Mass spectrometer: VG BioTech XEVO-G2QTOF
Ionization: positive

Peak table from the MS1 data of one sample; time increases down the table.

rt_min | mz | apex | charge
1.87 | 210.060 | 6.4e2 | -
1.87 | 182.084 | 3.7e2 | -
1.87 | 201.042 | 2.8e2 | -
1.88 | 196.050 | 3.7e2 | -
1.88 | 160.081 | 3.2e2 | -
1.88 | 201.038 | 3.1e2 | -
1.89 | 307.091 | 3.0e2 | -
1.89 | 196.046 | 2.9e2 | -
1.89 | 138.089 | 2.8e2 | -
1.90 | 286.093 | 2.9e2 | -
1.90 | 307.086 | 2.8e2 | -
1.91 | 229.153 | 2.6e2 | -
1.91 | 583.169 | 2.7e2 | -
1.91 | 158.005 | 2.8e2 | -
1.92 | 141.958 | 4.8e2 | -
1.92 | 212.058 | 3.0e2 | -
1.92 | 152.059 | 3.0e2 | -
1.93 | 410.068 | 3.0e2 | -
1.93 | 425.023 | 4.1e2 | -
1.93 | 186.961 | 2.7e2 | -
1.94 | 299.120 | 3.6e2 | -
1.94 | 241.159 | 3.5e2 | -
1.94 | 137.065 | 2.9e2 | -
1.94 | 142.067 | 2.7e2 | -
1.94 | 152.056 | 3.1e2 | -
1.94 | 373.124 | 2.9e2 | -
1.95 | 147.048 | 5.8e2 | -
1.96 | 241.159 | 3.4e2 | -
1.97 | 186.956 | 4.1e2 | -
1.98 | 186.959 | 5.3e2 | -
1.98 | 375.117 | 2.9e2 | -
1.99 | 210.059 | 3.0e2 | -
1.99 | 308.091 | 3.0e2 | -
2.00 | 141.959 | 6.2e2 | -
2.01 | 133.062 | 3.2e2 | -
2.01 | 361.139 | 3.3e2 | -
2.01 | 241.156 | 3.6e2 | -
2.01 | 444.170 | 3.0e2 | -
2.02 | 229.156 | 4.3e2 | -
2.02 | 342.141 | 6.0e2 | 1
2.02 | 111.020 | 3.0e2 | -
2.04 | 195.068 | 5.3e2 | -
2.05 | 130.048 | 2.8e2 | -
2.05 | 286.087 | 3.0e2 | -
2.05 | 153.041 | 2.8e2 | -
2.08 | 182.985 | 2.9e2 | -
2.08 | 141.962 | 2.9e2 | -
2.08 | 203.082 | 4.3e2 | -
2.08 | 286.092 | 3.0e2 | -
2.08 | 186.957 | 4.2e2 | -
2.08 | 130.966 | 3.6e2 | -
2.08 | 145.050 | 4.1e2 | -
2.09 | 308.096 | 4.0e2 | 1
2.10 | 141.959 | 4.9e2 | -
2.10 | 307.103 | 6.0e2 | -
2.11 | 233.982 | 2.8e2 | -
2.12 | 303.088 | 3.0e2 | -
2.12 | 308.106 | 2.6e2 | -
2.12 | 178.126 | 2.8e2 | -
2.13 | 286.143 | 4.5e2 | -
2.14 | 186.957 | 5.6e2 | -
2.14 | 141.957 | 3.1e2 | -
2.15 | 186.961 | 3.6e2 | -
2.15 | 111.021 | 3.0e2 | -
2.15 | 308.095 | 2.7e2 | -
2.16 | 186.954 | 3.9e2 | -
2.16 | 271.079 | 3.7e2 | -
2.16 | 130.968 | 4.4e2 | -
2.17 | 286.150 | 2.8e2 | -
2.17 | 158.003 | 4.4e2 | -
2.18 | 111.019 | 3.5e2 | -
2.19 | 538.136 | 3.0e2 | -
2.20 | 192.067 | 5.1e2 | -
2.21 | 227.076 | 4.6e2 | -
2.21 | 110.021 | 3.9e2 | -
2.22 | 211.080 | 4.0e2 | -
2.22 | 158.008 | 2.9e2 | -
2.23 | 386.135 | 3.3e2 | -
2.23 | 129.039 | 3.2e2 | -
2.23 | 209.045 | 4.0e2 | -
2.24 | 141.958 | 5.2e2 | -
2.24 | 129.037 | 4.3e2 | -
2.24 | 148.063 | 2.6e2 | -
2.25 | 186.959 | 5.0e2 | -
2.25 | 110.021 | 3.6e2 | -
2.26 | 226.072 | 5.8e2 | -
2.26 | 186.956 | 4.6e2 | -
2.26 | 158.004 | 4.4e2 | -
2.27 | 186.957 | 5.3e2 | 1
2.28 | 225.078 | 2.8e2 | -
2.29 | 128.951 | 2.7e2 | -
2.30 | 141.959 | 5.1e2 | -
2.30 | 306.039 | 4.4e2 | -
2.30 | 111.020 | 3.7e2 | -
2.31 | 291.086 | 5.4e2 | -
2.31 | 146.066 | 3.0e2 | -
2.31 | 365.189 | 2.8e2 | -
2.32 | 127.039 | 3.1e2 | -
2.33 | 158.005 | 3.9e2 | -
2.33 | 111.021 | 3.6e2 | -
